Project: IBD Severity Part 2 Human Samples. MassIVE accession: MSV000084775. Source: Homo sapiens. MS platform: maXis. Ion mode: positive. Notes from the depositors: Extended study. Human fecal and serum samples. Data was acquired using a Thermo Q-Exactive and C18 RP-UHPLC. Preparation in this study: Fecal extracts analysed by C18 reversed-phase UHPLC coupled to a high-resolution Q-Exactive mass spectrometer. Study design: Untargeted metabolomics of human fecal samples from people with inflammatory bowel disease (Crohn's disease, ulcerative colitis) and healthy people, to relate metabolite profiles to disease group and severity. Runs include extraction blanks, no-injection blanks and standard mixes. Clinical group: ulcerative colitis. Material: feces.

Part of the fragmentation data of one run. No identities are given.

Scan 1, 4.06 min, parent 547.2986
120.079 140
124.082 130
133.087 221
177.114 191
180.103 632
217.102 126
219.133 138
261.131 272
291.107 126
295.159 150
303.170 244
304.171 160
349.185 118
390.189 128
392.123 146
400.153 124
401.097 126
404.703 148
418.182 171
421.213 130
437.250 177
459.852 138
503.148 160
508.176 183
526.187 128
544.350 118
545.283 999
545.625 410

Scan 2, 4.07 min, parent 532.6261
86.099 83
89.061 215
133.086 250
159.093 85
160.096 93
177.110 129
180.102 246
229.154 111
261.124 119
335.146 96
349.181 108
350.177 94
355.201 83
406.191 119
409.106 78
437.239 145
481.270 171
482.262 110
483.127 94
483.185 85
486.988 79
490.529 88
492.253 102
504.224 83
516.294 82
525.287 141
530.610 622
530.945 999

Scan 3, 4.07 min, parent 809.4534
133.084 47
177.115 63
300.158 68
303.173 50
327.203 65
393.211 48
481.267 54
501.734 45
690.122 52
743.661 50
798.443 54
806.420 79
806.940 145
807.359 55
807.436 232
809.445 999

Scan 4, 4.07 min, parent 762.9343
87.043 194
89.061 677
90.976 99
133.085 999
140.066 155
177.113 687
221.142 133
228.127 148
245.138 112
267.190 102
287.144 155
303.171 184
331.175 262
339.116 121
357.179 159
371.228 124
375.203 145
393.204 136
415.256 150
419.223 203
526.190 106
622.030 119
644.002 170
657.382 181
755.432 133
761.398 102

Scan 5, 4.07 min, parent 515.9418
89.058 292
95.048 157
124.071 186
133.088 387
180.101 553
210.127 137
261.139 332
269.074 150
303.170 999
305.158 157
308.124 135
324.139 135
343.165 208
349.184 274
390.124 232
393.212 265
394.216 144
437.239 292
461.053 139
464.022 144
470.235 161
481.214 133
481.264 389
499.453 155
513.271 166
513.324 153
514.143 153
514.270 232

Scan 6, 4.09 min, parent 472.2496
124.074 80
168.066 55
180.102 999
181.104 151
303.169 140
304.174 33
345.146 136
346.146 36
347.159 175
348.165 43

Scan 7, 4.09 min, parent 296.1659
81.071 36
96.080 121
97.082 41
106.067 48
109.066 61
110.060 209
124.075 999
125.082 543
126.085 92
136.074 81
162.090 61
164.070 199
170.082 63
180.105 127
190.019 32
208.030 109
211.127 123
212.131 83
214.919 55
225.143 77
226.048 62
228.964 33
269.130 73
270.133 135
271.145 95
283.142 90
285.158 410
286.159 122

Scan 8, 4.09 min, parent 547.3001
84.080 114
89.060 92
130.084 111
133.085 128
164.068 79
171.113 79
209.126 78
303.169 282
305.158 147
318.133 94
343.169 114
349.185 84
381.115 86
389.941 78
393.210 78
424.159 86
437.232 143
481.262 121
482.090 88
510.184 170
525.288 106
526.186 147
527.185 122
528.198 194
529.242 83
545.217 136
545.285 999
545.623 644

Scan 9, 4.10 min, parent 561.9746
87.044 175
120.079 101
133.086 104
166.086 152
179.081 130
180.101 112
214.108 101
261.126 145
263.140 394
264.148 125
325.144 142
439.246 97
525.309 107
550.951 105
556.998 114
559.333 209
559.963 541
560.137 109
560.195 96
560.296 331
561.969 999

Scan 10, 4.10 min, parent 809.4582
89.058 172
133.086 323
177.115 137
221.139 206
265.165 170
303.166 277
415.243 154
434.653 163
463.248 140
507.272 149
524.647 137
526.305 147
591.314 186
593.334 172
594.338 140
596.340 140
628.130 133
629.270 206
633.277 186
770.268 163
798.444 399
798.950 170
806.437 999
806.930 309
807.452 465
807.951 385

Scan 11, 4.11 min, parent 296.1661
83.086 224
84.093 62
96.080 212
106.062 54
108.079 101
110.060 436
120.081 59
124.075 999
125.082 537
126.091 387
136.076 212
164.071 430
165.076 62
166.085 100
180.100 213
211.122 230
212.136 80
213.135 53
225.136 129
226.146 108
250.938 50
269.123 61
270.130 149
271.144 227
283.145 179
284.150 96
285.160 856
286.160 109

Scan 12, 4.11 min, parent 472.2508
86.096 32
124.075 35
168.065 79
180.101 999
181.105 86
303.168 146
345.144 187
346.147 80
347.157 159
348.161 48
423.308 33
469.311 45

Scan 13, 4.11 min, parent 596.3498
343.165 427
344.172 999
345.175 266
346.178 35
468.249 225
469.255 205
470.259 58
593.332 370
594.336 166

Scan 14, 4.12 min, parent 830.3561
89.059 66
124.074 30
133.086 40
180.102 643
181.100 38
303.169 999
304.175 151
305.184 55
343.177 36
391.099 44
400.221 31
403.097 131
528.179 287
529.186 33
530.187 46
591.315 55
593.329 48
635.285 32
828.449 39

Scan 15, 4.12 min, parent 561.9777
89.060 242
130.055 186
133.084 284
185.130 307
207.148 189
229.153 202
244.131 196
263.135 999
303.174 212
319.186 307
325.152 229
343.158 235
386.157 219
399.076 222
429.219 189
474.677 202
481.257 728
482.261 196
511.556 199
525.293 402
543.164 225
550.623 212
552.130 189
559.330 222
559.953 790
560.143 196
560.191 366
560.295 832

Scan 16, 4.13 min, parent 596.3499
343.165 437
344.172 999
345.174 352
346.177 47
468.248 191
469.255 178
470.262 108
593.331 309
594.335 135

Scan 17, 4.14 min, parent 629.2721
124.076 59
180.100 89
343.165 382
344.166 176
359.125 90
377.133 69
381.113 324
382.114 229
398.655 58
399.121 713
400.125 286
401.139 117
462.194 67
467.238 53
469.243 86
505.182 95
506.195 999
507.203 390
508.204 161
524.212 229
525.219 96
540.010 77
573.043 82
591.323 107
592.335 66
613.297 73
622.019 273
629.266 707

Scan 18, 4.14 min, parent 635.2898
86.096 63
343.138 169
343.169 257
344.156 98
345.153 87
365.149 82
387.130 895
388.134 197
389.150 197
390.149 114
468.216 164
469.230 85
490.227 70
498.695 82
507.203 106
511.203 91
512.121 68
512.213 617
513.219 264
514.214 72
591.307 158
592.319 60
615.289 103
629.266 79
630.273 65
632.288 66
633.295 105
635.283 999

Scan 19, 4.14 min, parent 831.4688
180.102 107
303.169 999
304.174 116
403.103 50
528.181 340
529.189 130
530.191 65
591.313 46
593.318 40
828.442 48
828.961 65
831.457 225

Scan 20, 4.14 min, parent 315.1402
83.085 93
110.059 388
124.075 966
125.083 999
125.985 85
126.091 532
127.095 88
134.095 67
200.067 98
209.069 95
214.918 90
224.077 68
236.059 67
245.104 63
256.111 71
257.127 93
262.095 96
304.084 66

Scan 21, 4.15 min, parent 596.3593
343.165 439
344.172 999
345.176 474
346.180 61
468.248 156
469.254 146
470.264 287
471.268 76
593.330 230
594.334 97
596.351 59

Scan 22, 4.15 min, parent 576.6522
89.061 215
91.098 142
116.075 221
215.136 264
261.130 149
303.169 350
344.165 165
433.166 138
437.232 341
458.097 176
463.406 129
511.200 138
514.609 151
525.287 181
529.159 142
562.652 169
574.152 192
574.643 999
574.975 873

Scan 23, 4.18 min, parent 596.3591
343.165 440
344.172 999
345.177 550
346.179 90
468.248 190
469.255 178
470.264 535
471.267 166
472.271 47
593.331 316
594.335 123
596.353 123

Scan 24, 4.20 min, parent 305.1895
120.080 157
121.088 173
162.091 66
180.101 999
181.105 94

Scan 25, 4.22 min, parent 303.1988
91.053 69
105.070 35
117.069 116
118.074 35
120.080 250
121.088 138
131.084 31
134.095 32
143.086 63
157.102 81
159.117 68
162.090 66
180.102 999
181.105 101
199.147 49
239.178 38

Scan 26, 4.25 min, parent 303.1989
79.054 60
81.071 62
91.055 56
93.070 43
95.085 45
105.068 44
117.071 103
119.085 36
120.081 200
121.088 183
129.069 58
143.085 129
145.100 46
147.115 41
157.099 51
162.090 78
180.102 999
181.105 43
183.116 89
197.132 52
199.145 51
239.177 36
257.194 32

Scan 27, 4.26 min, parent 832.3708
180.102 825
181.106 128
303.171 999
304.172 260
305.182 134
306.192 125
403.099 74
425.207 56
453.173 54
528.185 66
530.199 522
531.189 112
544.980 69
633.302 55
774.440 57
829.060 64

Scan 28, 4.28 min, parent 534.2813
84.078 85
97.066 64
124.076 105
166.081 71
172.946 55
180.103 104
231.114 74
320.180 55
343.159 71
355.176 63
393.210 103
394.219 119
411.224 401
412.229 89
413.227 60
429.232 999
430.232 204
445.096 62
447.240 544
448.246 191
465.251 565
466.250 279
483.262 399
484.275 107
492.194 56
497.194 56
497.227 57
511.255 148

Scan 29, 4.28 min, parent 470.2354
86.098 55
95.048 63
95.086 58
110.072 59
166.049 124
166.090 83
180.098 117
203.102 70
228.967 57
299.142 57
323.136 67
345.146 999
346.146 243
347.111 65
347.146 110
417.238 62

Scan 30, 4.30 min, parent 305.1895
107.074 50
120.080 179
121.088 179
162.090 67
180.102 999
181.104 81

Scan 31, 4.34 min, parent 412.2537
79.053 70
93.069 74
94.065 51
120.078 70
180.064 70
180.099 130
213.139 72
227.093 209
228.095 72
235.108 62
239.119 57
263.080 92
271.127 63
290.101 53
296.165 51
368.889 74
394.238 85
412.250 999

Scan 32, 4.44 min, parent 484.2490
124.074 98
135.068 55
152.071 88
164.072 53
166.086 65
180.101 73
211.123 69
224.086 62
253.136 97
253.192 44
271.143 71
280.079 46
281.125 61
285.125 66
299.137 165
313.155 102
330.158 110
331.164 389
332.165 140
343.171 66
357.150 51
358.151 631
359.160 999
360.163 294
361.160 69
377.145 43
380.210 53
406.118 46

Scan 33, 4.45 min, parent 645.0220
86.096 257
175.123 216
229.153 288
303.168 356
307.126 276
363.119 693
399.141 227
437.254 219
478.186 231
484.221 246
499.235 424
524.203 447
582.144 235
645.017 999

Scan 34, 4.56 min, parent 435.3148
95.088 51
105.068 57
116.068 53
121.063 65
146.022 48
151.123 535
152.127 160
155.089 64
159.117 121
161.134 64
179.117 101
207.113 999
208.117 187
211.136 50
229.153 48
245.157 53
269.189 61
273.117 64
289.024 49
292.206 115
314.113 56
317.091 57
345.077 50
346.880 48
381.274 142
396.323 59
414.333 105
432.280 83

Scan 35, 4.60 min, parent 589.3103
299.138 150
300.141 31
301.154 46
333.185 81
343.165 269
344.174 60
346.191 97
347.198 37
348.207 239
349.206 48
392.196 138
393.199 40
405.204 85
406.213 186
407.215 59
421.237 252
422.239 76
447.217 101
462.199 39
464.218 999
465.224 832
466.231 568
467.236 134
589.302 236

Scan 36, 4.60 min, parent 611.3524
86.096 70
146.056 62
164.067 64
180.102 999
181.107 157
242.120 65
303.171 299
304.176 125
305.168 62
310.068 58
319.165 74
370.181 53
385.385 62
395.220 51
413.243 59
428.183 85
464.219 65
486.260 59
487.209 70
493.196 90
504.023 52
509.175 83
580.211 54
591.313 84
608.376 56

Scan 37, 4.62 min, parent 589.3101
299.138 92
301.153 37
333.184 56
343.166 91
346.191 111
348.208 229
349.208 52
392.197 128
393.203 40
405.205 71
406.211 190
407.217 46
421.236 208
422.239 59
447.215 99
448.218 36
464.218 999
465.224 836
466.231 439
467.235 94
589.303 227

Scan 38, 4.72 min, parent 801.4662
148.111 91
165.139 45
180.101 123
209.129 105
210.134 60
291.169 104
303.170 902
304.172 227
374.211 173
375.210 60
387.214 130
388.219 38
499.291 305
500.298 65
511.291 999
512.295 234
513.296 100
676.369 102
677.365 43

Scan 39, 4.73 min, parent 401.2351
82.067 31
106.065 33
122.100 37
124.075 80
125.080 44
148.113 161
149.116 95
166.086 761
167.092 87
180.102 999
181.104 101
192.103 41
201.139 35
209.130 39
213.136 32
232.151 48
244.139 35
254.148 196
257.132 37
267.147 33
276.146 339
277.148 30
291.172 48
303.170 299
304.174 70
374.209 159
387.216 684
388.217 89

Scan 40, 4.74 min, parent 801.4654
148.113 100
180.101 161
209.129 164
210.130 60
291.169 67
303.170 999
304.171 186
374.207 200
375.219 39
387.214 191
499.291 230
500.298 79
511.292 824
512.298 277
513.294 53
676.369 140
677.372 60

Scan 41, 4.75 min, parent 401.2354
121.085 43
124.074 163
126.092 64
148.073 37
148.112 162
149.115 46
166.086 979
167.089 81
180.101 999
181.106 220
192.098 32
227.157 56
232.155 45
254.151 144
257.128 76
276.147 306
291.168 46
303.170 267
304.170 70
313.193 35
374.208 209
375.213 67
387.215 621
388.221 123

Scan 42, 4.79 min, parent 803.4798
148.113 125
166.089 58
180.102 397
192.100 93
201.207 41
209.130 233
210.130 62
215.141 47
291.174 126
303.171 863
304.173 216
305.191 92
374.204 149
375.218 80
387.214 281
388.222 77
499.293 424
500.295 146
501.301 163
502.305 59
511.293 999
512.294 312
513.308 354
514.309 179
676.363 83
676.403 54
677.371 52
678.385 86

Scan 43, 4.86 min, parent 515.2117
121.101 46
142.938 999
155.067 53
162.112 230
197.080 57
199.152 57
282.948 45
369.015 46
395.252 150
396.263 104

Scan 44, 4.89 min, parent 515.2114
140.071 67
142.938 999
144.934 69
162.113 158
209.127 50
395.262 125
415.237 48

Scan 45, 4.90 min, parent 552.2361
116.073 76
172.942 99
185.127 69
349.060 61
355.260 83
357.283 78
393.207 107
395.225 803
396.229 113
411.225 66
413.236 999
414.240 344
429.223 60
431.247 395
432.249 200
449.257 123
450.259 90
451.269 67
481.250 66
493.194 451
494.199 179
511.205 641
512.205 125
513.202 69
529.216 461
530.210 113
531.204 66
549.374 77

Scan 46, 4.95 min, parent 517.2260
142.938 999
144.944 79
178.956 45
190.955 66
323.160 58
357.279 58
405.163 48
419.260 71
447.293 79
471.253 58
473.331 118
515.277 65
517.222 152

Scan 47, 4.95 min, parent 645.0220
331.174 382
359.197 937
517.241 524
631.266 358
645.018 999

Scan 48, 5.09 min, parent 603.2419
99.987 42
135.086 45
166.083 61
177.055 66
246.982 33
262.924 56
279.166 37
299.137 291
301.146 100
303.141 41
311.082 82
315.087 95
328.082 493
329.090 722
330.095 340
331.096 66
357.144 37
406.124 145
407.130 42
427.187 90
453.172 81
478.156 151
479.156 999
480.163 432
481.168 92
482.154 36
513.206 39
559.269 38

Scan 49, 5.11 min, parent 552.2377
161.133 79
163.149 95
176.100 60
201.165 99
269.113 66
272.998 61
359.092 73
361.063 140
395.230 851
396.229 210
399.223 73
413.235 999
414.240 256
415.240 66
429.127 85
431.245 597
432.250 147
449.255 96
493.193 752
494.194 297
495.195 105
511.201 897
512.209 244
513.220 70
529.208 364
530.222 147
533.350 61
549.378 69

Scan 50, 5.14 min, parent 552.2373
136.920 65
163.152 44
166.084 62
180.100 42
181.104 40
201.162 39
215.181 40
349.065 48
355.261 46
395.228 488
396.226 132
399.114 57
413.236 806
414.238 223
431.250 331
432.253 126
449.260 60
493.194 587
494.200 148
495.197 80
511.204 999
512.207 149
513.203 75
529.214 569
530.222 150
531.216 62
547.221 94
549.371 40

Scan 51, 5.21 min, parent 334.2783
80.050 999
81.049 67
97.066 56
97.098 49
105.068 57
119.086 57
132.927 52
149.132 61
165.093 78
203.068 50
232.107 52
301.907 69
